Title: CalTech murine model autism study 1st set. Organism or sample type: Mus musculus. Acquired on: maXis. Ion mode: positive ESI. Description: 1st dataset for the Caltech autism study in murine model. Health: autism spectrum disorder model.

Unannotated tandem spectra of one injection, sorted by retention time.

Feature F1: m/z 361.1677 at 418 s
| m/z | rel. int. |
|---|---|
| 140.9852 | 204 |
| 152.0586 | 129 |
| 155.0045 | 119 |
| 159.0158 | 94 |
| 167.0001 | 122 |
| 167.0351 | 113 |
| 169.0153 | 223 |
| 171.0210 | 198 |
| 180.0204 | 132 |
| 183.0042 | 141 |
| 185.0140 | 185 |
| 186.9911 | 132 |
| 187.0064 | 154 |
| 190.0274 | 94 |
| 196.9911 | 97 |
| 197.0145 | 145 |
| 199.0421 | 163 |
| 203.0202 | 176 |
| 204.0094 | 145 |
| 205.0240 | 135 |
| 207.0423 | 101 |
| 210.9909 | 135 |
| 211.0221 | 132 |
| 215.0548 | 116 |
| 223.0211 | 160 |
| 225.0402 | 226 |
| 229.0049 | 110 |
| 229.0348 | 185 |
| 234.9870 | 94 |
| 237.0757 | 145 |
| 243.0504 | 107 |
| 252.0627 | 138 |
| 265.0833 | 148 |
| 271.0910 | 129 |
| 359.1697 | 317 |
| 361.1668 | 999 |

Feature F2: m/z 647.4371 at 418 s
| m/z | rel. int. |
|---|---|
| 343.1938 | 999 |
| 344.1971 | 116 |
| 345.2028 | 33 |
| 361.2027 | 460 |
| 362.2075 | 49 |
| 647.4428 | 21 |

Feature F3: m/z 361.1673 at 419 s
| m/z | rel. int. |
|---|---|
| 131.0098 | 132 |
| 150.9895 | 140 |
| 153.9934 | 249 |
| 154.9999 | 197 |
| 166.0099 | 152 |
| 166.9958 | 209 |
| 169.0165 | 321 |
| 174.9838 | 156 |
| 181.0148 | 217 |
| 182.0036 | 201 |
| 182.9987 | 128 |
| 183.0283 | 144 |
| 185.0117 | 209 |
| 188.9854 | 148 |
| 191.0073 | 169 |
| 194.0313 | 124 |
| 194.9864 | 124 |
| 199.0034 | 173 |
| 200.1430 | 132 |
| 200.9976 | 128 |
| 203.0200 | 245 |
| 205.0196 | 209 |
| 205.0549 | 253 |
| 209.0195 | 140 |
| 213.0357 | 249 |
| 214.0239 | 205 |
| 225.0385 | 209 |
| 229.0380 | 253 |
| 231.0835 | 156 |
| 243.0188 | 124 |
| 249.0500 | 273 |
| 254.0328 | 185 |
| 265.0687 | 213 |
| 352.8239 | 148 |
| 359.1738 | 445 |
| 361.1639 | 999 |

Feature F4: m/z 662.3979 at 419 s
| m/z | rel. int. |
|---|---|
| 91.0561 | 75 |
| 119.0856 | 72 |
| 129.0943 | 75 |
| 151.9828 | 92 |
| 151.9979 | 113 |
| 165.9142 | 122 |
| 177.0054 | 149 |
| 178.9818 | 89 |
| 188.0272 | 86 |
| 188.9634 | 78 |
| 188.9985 | 86 |
| 206.0557 | 75 |
| 208.0191 | 81 |
| 212.0108 | 83 |
| 223.0379 | 81 |
| 224.0314 | 78 |
| 225.0019 | 72 |
| 225.0428 | 104 |
| 228.0385 | 92 |
| 233.0335 | 78 |
| 239.0339 | 167 |
| 239.1256 | 78 |
| 242.0751 | 78 |
| 263.0654 | 104 |
| 275.0736 | 72 |
| 284.0880 | 98 |
| 301.0884 | 78 |
| 304.1078 | 86 |
| 356.1727 | 179 |
| 358.1621 | 999 |
| 359.1696 | 623 |
| 360.1664 | 191 |
| 361.1650 | 394 |
| 363.1680 | 143 |
| 571.2761 | 107 |
| 606.9687 | 83 |

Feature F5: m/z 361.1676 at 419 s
| m/z | rel. int. |
|---|---|
| 130.9990 | 126 |
| 134.9713 | 165 |
| 139.0571 | 126 |
| 144.9472 | 160 |
| 157.0117 | 184 |
| 157.0869 | 165 |
| 157.9823 | 145 |
| 159.0059 | 136 |
| 165.0005 | 150 |
| 168.9989 | 179 |
| 183.0070 | 136 |
| 185.0105 | 194 |
| 186.9947 | 179 |
| 189.0055 | 315 |
| 191.0347 | 165 |
| 193.0101 | 141 |
| 195.0307 | 145 |
| 197.0077 | 131 |
| 203.0238 | 238 |
| 204.9569 | 126 |
| 207.0228 | 131 |
| 209.0147 | 136 |
| 209.0812 | 170 |
| 219.0205 | 160 |
| 223.0217 | 233 |
| 227.0291 | 150 |
| 229.0363 | 276 |
| 234.0844 | 194 |
| 236.1076 | 170 |
| 242.0456 | 160 |
| 249.0434 | 490 |
| 263.0581 | 179 |
| 266.0868 | 213 |
| 333.1703 | 136 |
| 359.1622 | 999 |
| 361.1640 | 655 |

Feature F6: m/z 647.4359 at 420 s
| m/z | rel. int. |
|---|---|
| 183.0329 | 37 |
| 184.0768 | 27 |
| 197.0843 | 33 |
| 218.9182 | 28 |
| 223.0632 | 32 |
| 231.0025 | 35 |
| 238.0929 | 27 |
| 254.1407 | 27 |
| 267.1673 | 27 |
| 289.8467 | 39 |
| 297.0902 | 35 |
| 309.1751 | 40 |
| 313.0543 | 28 |
| 319.0980 | 30 |
| 322.2072 | 35 |
| 329.8777 | 27 |
| 336.7825 | 31 |
| 341.1897 | 57 |
| 343.1955 | 999 |
| 344.1979 | 170 |
| 345.1978 | 42 |
| 346.2455 | 50 |
| 349.2070 | 30 |
| 361.2079 | 386 |
| 362.2120 | 95 |
| 388.9512 | 30 |
| 427.0613 | 28 |
| 433.1433 | 35 |
| 495.2750 | 28 |
| 560.0953 | 39 |
| 598.1082 | 44 |
| 634.1481 | 48 |
| 644.2066 | 44 |
| 645.2784 | 36 |
| 645.5850 | 28 |
| 647.4375 | 80 |

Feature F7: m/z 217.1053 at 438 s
| m/z | rel. int. |
|---|---|
| 87.0444 | 98 |
| 133.9309 | 156 |
| 149.0443 | 134 |
| 156.8963 | 130 |
| 178.9457 | 54 |
| 200.9702 | 109 |
| 212.9935 | 76 |
| 217.1051 | 999 |

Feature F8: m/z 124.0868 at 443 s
| m/z | rel. int. |
|---|---|
| 115.9632 | 220 |
| 116.9665 | 105 |
| 124.0884 | 999 |

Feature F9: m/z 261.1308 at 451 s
| m/z | rel. int. |
|---|---|
| 115.0753 | 132 |
| 208.9976 | 132 |
| 219.0660 | 174 |
| 223.0533 | 51 |
| 255.8906 | 94 |
| 261.1326 | 999 |

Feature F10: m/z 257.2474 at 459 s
| m/z | rel. int. |
|---|---|
| 82.0259 | 55 |
| 85.1012 | 73 |
| 103.0769 | 38 |
| 109.1039 | 78 |
| 133.9781 | 78 |
| 144.0820 | 85 |
| 165.1635 | 73 |
| 199.1132 | 95 |
| 239.1607 | 55 |
| 257.2489 | 999 |

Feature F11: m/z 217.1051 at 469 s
| m/z | rel. int. |
|---|---|
| 157.0250 | 84 |
| 178.0107 | 121 |
| 187.1190 | 142 |
| 217.1037 | 999 |

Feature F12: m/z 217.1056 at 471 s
| m/z | rel. int. |
|---|---|
| 106.0315 | 42 |
| 121.1026 | 82 |
| 154.9341 | 54 |
| 155.9341 | 119 |
| 156.8887 | 31 |
| 173.0948 | 57 |
| 174.9503 | 122 |
| 176.9814 | 85 |
| 199.0510 | 51 |
| 214.8988 | 42 |
| 217.1038 | 999 |

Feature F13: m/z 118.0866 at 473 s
| m/z | rel. int. |
|---|---|
| 76.9178 | 61 |
| 76.9343 | 87 |
| 94.9406 | 43 |
| 118.0884 | 999 |

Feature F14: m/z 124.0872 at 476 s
| m/z | rel. int. |
|---|---|
| 115.9663 | 171 |
| 124.0884 | 999 |

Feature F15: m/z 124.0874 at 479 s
| m/z | rel. int. |
|---|---|
| 100.9530 | 82 |
| 115.9687 | 82 |
| 124.0849 | 999 |

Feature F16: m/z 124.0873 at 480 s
| m/z | rel. int. |
|---|---|
| 79.0170 | 93 |
| 81.0521 | 89 |
| 83.0637 | 119 |
| 115.9632 | 82 |
| 124.0894 | 999 |

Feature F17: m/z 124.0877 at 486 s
| m/z | rel. int. |
|---|---|
| 84.9602 | 126 |
| 115.9621 | 183 |
| 116.9726 | 96 |
| 124.0848 | 999 |

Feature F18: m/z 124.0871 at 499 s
| m/z | rel. int. |
|---|---|
| 107.2103 | 79 |
| 124.0873 | 999 |

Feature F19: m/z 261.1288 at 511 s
| m/z | rel. int. |
|---|---|
| 115.0379 | 90 |
| 136.0295 | 151 |
| 148.0640 | 144 |
| 162.9106 | 72 |
| 203.9751 | 65 |
| 229.1001 | 90 |
| 245.1545 | 94 |
| 251.9067 | 40 |
| 259.1146 | 72 |
| 261.1303 | 999 |

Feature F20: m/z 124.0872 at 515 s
| m/z | rel. int. |
|---|---|
| 82.9426 | 87 |
| 101.9466 | 97 |
| 124.0882 | 999 |

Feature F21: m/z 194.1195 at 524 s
| m/z | rel. int. |
|---|---|
| 130.0487 | 120 |
| 131.9497 | 108 |
| 135.0426 | 108 |
| 140.0795 | 89 |
| 170.9442 | 54 |
| 176.0662 | 81 |
| 194.1168 | 999 |

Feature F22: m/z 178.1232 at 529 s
| m/z | rel. int. |
|---|---|
| 119.0494 | 143 |
| 135.0325 | 27 |
| 153.9338 | 27 |
| 178.1241 | 999 |

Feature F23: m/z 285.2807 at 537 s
| m/z | rel. int. |
|---|---|
| 96.9233 | 92 |
| 97.0647 | 84 |
| 107.0873 | 84 |
| 113.0067 | 50 |
| 117.0915 | 95 |
| 136.1062 | 69 |
| 145.1185 | 69 |
| 152.0569 | 103 |
| 153.1302 | 53 |
| 154.0853 | 72 |
| 168.0374 | 95 |
| 173.1572 | 92 |
| 209.1903 | 69 |
| 215.8867 | 133 |
| 222.8645 | 65 |
| 223.2021 | 92 |
| 228.0911 | 107 |
| 233.8993 | 92 |
| 243.8870 | 156 |
| 247.2156 | 111 |
| 261.8983 | 88 |
| 263.8681 | 88 |
| 285.2806 | 999 |

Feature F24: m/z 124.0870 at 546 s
| m/z | rel. int. |
|---|---|
| 80.0515 | 40 |
| 124.0878 | 999 |

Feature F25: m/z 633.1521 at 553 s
| m/z | rel. int. |
|---|---|
| 203.0901 | 38 |
| 205.0889 | 39 |
| 223.0654 | 77 |
| 226.0425 | 48 |
| 227.0535 | 39 |
| 244.8426 | 47 |
| 247.1672 | 39 |
| 273.0092 | 37 |
| 278.9797 | 28 |
| 286.0092 | 31 |
| 287.0032 | 35 |
| 300.0594 | 73 |
| 330.0678 | 35 |
| 332.1704 | 29 |
| 355.0599 | 43 |
| 356.0625 | 53 |
| 357.0646 | 53 |
| 361.0226 | 48 |
| 371.1102 | 74 |
| 372.0995 | 85 |
| 373.0962 | 109 |
| 374.0865 | 28 |
| 396.1676 | 36 |
| 417.7451 | 28 |
| 422.7155 | 38 |
| 431.0680 | 30 |
| 447.1230 | 53 |
| 464.9318 | 37 |
| 490.2849 | 36 |
| 541.0270 | 32 |
| 548.6746 | 26 |
| 573.3814 | 30 |
| 592.0574 | 36 |
| 594.7139 | 29 |
| 612.6517 | 32 |
| 633.1505 | 999 |

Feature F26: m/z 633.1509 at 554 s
| m/z | rel. int. |
|---|---|
| 119.1011 | 36 |
| 136.0045 | 29 |
| 196.9576 | 23 |
| 224.0607 | 33 |
| 226.0427 | 35 |
| 227.0175 | 24 |
| 269.9818 | 23 |
| 276.9819 | 26 |
| 285.0132 | 25 |
| 298.0721 | 25 |
| 299.0877 | 39 |
| 301.0603 | 26 |
| 309.0143 | 29 |
| 319.0383 | 34 |
| 333.2176 | 31 |
| 357.0697 | 80 |
| 358.0710 | 23 |
| 358.9313 | 35 |
| 360.7871 | 27 |
| 368.9877 | 25 |
| 371.1031 | 69 |
| 371.1595 | 27 |
| 372.0980 | 25 |
| 373.0930 | 96 |
| 375.1008 | 36 |
| 430.1138 | 26 |
| 438.0276 | 26 |
| 447.1013 | 24 |
| 447.1322 | 32 |
| 460.6905 | 26 |
| 490.9954 | 25 |
| 518.7241 | 37 |
| 566.8932 | 24 |
| 586.2034 | 27 |
| 588.6695 | 26 |
| 633.1526 | 999 |

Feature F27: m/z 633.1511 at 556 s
| m/z | rel. int. |
|---|---|
| 193.0190 | 77 |
| 195.9902 | 84 |
| 201.8923 | 67 |
| 207.0309 | 108 |
| 223.0632 | 74 |
| 226.0448 | 114 |
| 227.0415 | 57 |
| 264.9507 | 64 |
| 268.9935 | 67 |
| 281.0591 | 67 |
| 284.8010 | 74 |
| 285.0300 | 54 |
| 292.1879 | 57 |
| 298.0837 | 101 |
| 300.0673 | 67 |
| 324.8091 | 57 |
| 346.0393 | 81 |
| 356.0848 | 77 |
| 371.1006 | 81 |
| 372.0905 | 118 |
| 409.8752 | 104 |
| 446.1196 | 77 |
| 447.0599 | 111 |
| 447.1143 | 91 |
| 455.5273 | 77 |
| 504.7116 | 64 |
| 504.9403 | 81 |
| 542.8961 | 67 |
| 550.5405 | 54 |
| 555.7172 | 101 |
| 566.8222 | 81 |
| 584.0142 | 57 |
| 596.7166 | 67 |
| 621.8129 | 64 |
| 631.5431 | 71 |
| 633.1514 | 999 |

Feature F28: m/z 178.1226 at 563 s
| m/z | rel. int. |
|---|---|
| 91.0556 | 76 |
| 119.0512 | 376 |
| 135.0041 | 44 |
| 160.1247 | 94 |
| 162.1005 | 56 |
| 171.9284 | 47 |
| 178.1266 | 999 |

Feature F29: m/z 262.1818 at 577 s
| m/z | rel. int. |
|---|---|
| 126.9655 | 322 |
| 135.0027 | 628 |
| 153.0730 | 435 |
| 169.0633 | 419 |
| 192.8744 | 306 |
| 204.0913 | 628 |
| 205.1670 | 403 |
| 216.0232 | 548 |
| 237.8925 | 242 |
| 238.8220 | 355 |
| 239.0215 | 290 |
| 262.1805 | 999 |

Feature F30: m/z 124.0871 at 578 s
| m/z | rel. int. |
|---|---|
| 115.9633 | 22 |
| 124.0874 | 999 |

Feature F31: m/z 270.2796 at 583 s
| m/z | rel. int. |
|---|---|
| 100.0925 | 64 |
| 129.0940 | 115 |
| 131.0863 | 87 |
| 137.0445 | 166 |
| 153.0341 | 143 |
| 157.0977 | 51 |
| 186.9343 | 101 |
| 188.9473 | 138 |
| 217.1844 | 78 |
| 249.8880 | 97 |
| 254.8919 | 83 |
| 270.2780 | 999 |

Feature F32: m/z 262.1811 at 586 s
| m/z | rel. int. |
|---|---|
| 81.0327 | 170 |
| 125.0218 | 151 |
| 143.9736 | 144 |
| 218.9972 | 119 |
| 221.0453 | 107 |
| 239.2229 | 176 |
| 239.9769 | 82 |
| 262.1826 | 999 |

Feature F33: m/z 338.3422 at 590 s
| m/z | rel. int. |
|---|---|
| 96.9213 | 52 |
| 97.1046 | 80 |
| 114.0885 | 47 |
| 125.0899 | 52 |
| 161.0819 | 65 |
| 171.0768 | 70 |
| 180.1774 | 77 |
| 195.1764 | 45 |
| 205.1932 | 72 |
| 219.2151 | 72 |
| 233.0417 | 70 |
| 244.8398 | 55 |
| 293.0713 | 37 |
| 294.3095 | 72 |
| 300.8015 | 57 |
| 315.7996 | 42 |
| 319.2842 | 60 |
| 321.3130 | 87 |
| 338.3439 | 999 |

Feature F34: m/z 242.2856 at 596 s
| m/z | rel. int. |
|---|---|
| 83.0842 | 120 |
| 85.1050 | 120 |
| 112.0518 | 116 |
| 197.9862 | 64 |
| 200.1076 | 116 |
| 242.2868 | 999 |

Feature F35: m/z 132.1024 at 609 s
| m/z | rel. int. |
|---|---|
| 86.0978 | 999 |
| 97.0113 | 87 |
| 100.0108 | 99 |
| 105.9576 | 109 |
| 107.0138 | 93 |
| 111.0210 | 323 |
| 115.9634 | 37 |
| 120.0271 | 112 |
| 121.9671 | 130 |
| 132.0997 | 645 |

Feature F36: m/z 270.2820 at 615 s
| m/z | rel. int. |
|---|---|
| 113.0636 | 76 |
| 131.0089 | 44 |
| 176.0684 | 90 |
| 186.2219 | 60 |
| 189.1173 | 63 |
| 251.2007 | 65 |
| 252.1871 | 98 |
| 270.2805 | 999 |

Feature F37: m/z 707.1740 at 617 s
| m/z | rel. int. |
|---|---|
| 95.0523 | 49 |
| 115.9629 | 44 |
| 117.0902 | 39 |
| 131.0325 | 47 |
| 149.0402 | 37 |
| 172.1100 | 37 |
| 178.1241 | 52 |
| 184.0702 | 67 |
| 190.9019 | 41 |
| 218.9265 | 36 |
| 226.0495 | 68 |
| 227.0548 | 77 |
| 230.1184 | 39 |
| 231.9895 | 34 |
| 266.9889 | 49 |
| 291.2099 | 42 |
| 298.0834 | 37 |
| 299.0806 | 39 |
| 300.0725 | 52 |
| 301.0644 | 36 |
| 342.7887 | 68 |
| 343.0113 | 52 |
| 355.0701 | 44 |
| 356.0710 | 91 |
| 357.0636 | 95 |
| 371.0986 | 60 |
| 372.1011 | 47 |
| 377.7356 | 52 |
| 430.0959 | 52 |
| 446.1212 | 65 |
| 447.1192 | 91 |
| 505.0873 | 36 |
| 541.2712 | 65 |
| 603.8279 | 39 |
| 705.6243 | 57 |
| 707.1688 | 999 |

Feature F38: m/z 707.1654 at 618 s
| m/z | rel. int. |
|---|---|
| 114.0736 | 29 |
| 133.1002 | 32 |
| 150.0486 | 33 |
| 167.0542 | 50 |
| 175.1388 | 38 |
| 184.0699 | 46 |
| 223.0648 | 84 |
| 224.0608 | 29 |
| 225.0528 | 69 |
| 267.9986 | 46 |
| 269.0001 | 30 |
| 285.0241 | 48 |
| 297.0886 | 29 |
| 299.0691 | 43 |
| 300.0586 | 35 |
| 356.0802 | 42 |
| 357.0729 | 51 |
| 359.0745 | 30 |
| 361.0239 | 46 |
| 371.1049 | 48 |
| 372.1056 | 56 |
| 373.1058 | 64 |
| 398.7410 | 31 |
| 400.0056 | 35 |
| 445.1235 | 73 |
| 447.1182 | 41 |
| 448.0068 | 37 |
| 448.1310 | 50 |
| 616.7827 | 36 |
| 622.5676 | 29 |
| 657.8215 | 30 |
| 669.1896 | 36 |
| 692.3096 | 29 |
| 703.8546 | 31 |
| 704.5007 | 35 |
| 707.1681 | 999 |

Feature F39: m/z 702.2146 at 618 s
| m/z | rel. int. |
|---|---|
| 91.0576 | 163 |
| 140.1824 | 174 |
| 167.0537 | 216 |
| 168.0528 | 210 |
| 175.1313 | 195 |
| 184.0726 | 221 |
| 184.8929 | 226 |
| 223.0648 | 368 |
| 225.0413 | 184 |
| 281.0482 | 305 |
| 284.8215 | 158 |
| 285.0070 | 662 |
| 286.0075 | 168 |
| 287.0093 | 442 |
| 298.0826 | 326 |
| 299.0580 | 946 |
| 300.0662 | 158 |
| 300.8058 | 158 |
| 350.0427 | 158 |
| 355.0691 | 862 |
| 356.0723 | 331 |
| 357.0680 | 284 |
| 359.0276 | 757 |
| 371.0603 | 158 |
| 371.0960 | 999 |
| 372.0998 | 394 |
| 373.0854 | 436 |
| 412.7945 | 174 |
| 429.0928 | 689 |
| 445.1162 | 783 |
| 446.1249 | 216 |
| 447.1206 | 210 |
| 682.4761 | 310 |
| 698.4413 | 547 |
| 698.9525 | 841 |
| 699.4525 | 363 |

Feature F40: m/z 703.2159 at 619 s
| m/z | rel. int. |
|---|---|
| 133.0816 | 118 |
| 135.0042 | 136 |
| 157.1251 | 131 |
| 167.0564 | 167 |
| 184.0734 | 194 |
| 212.9827 | 140 |
| 221.0818 | 131 |
| 223.0644 | 827 |
| 225.0420 | 321 |
| 227.7704 | 127 |
| 233.1760 | 217 |
| 269.0031 | 158 |
| 281.0515 | 280 |
| 283.0234 | 118 |
| 285.0092 | 271 |
| 297.0873 | 253 |
| 299.0603 | 999 |
| 300.0688 | 244 |
| 355.0667 | 325 |
| 356.0728 | 348 |
| 359.0386 | 289 |
| 371.1022 | 723 |
| 372.0971 | 312 |
| 374.1180 | 149 |
| 415.0273 | 176 |
| 421.3524 | 122 |
| 429.0872 | 335 |
| 430.0853 | 190 |
| 431.0890 | 511 |
| 445.0935 | 163 |
| 445.1190 | 303 |
| 447.7362 | 149 |
| 609.8431 | 140 |
| 699.4651 | 226 |
| 699.9556 | 316 |
| 701.4735 | 149 |
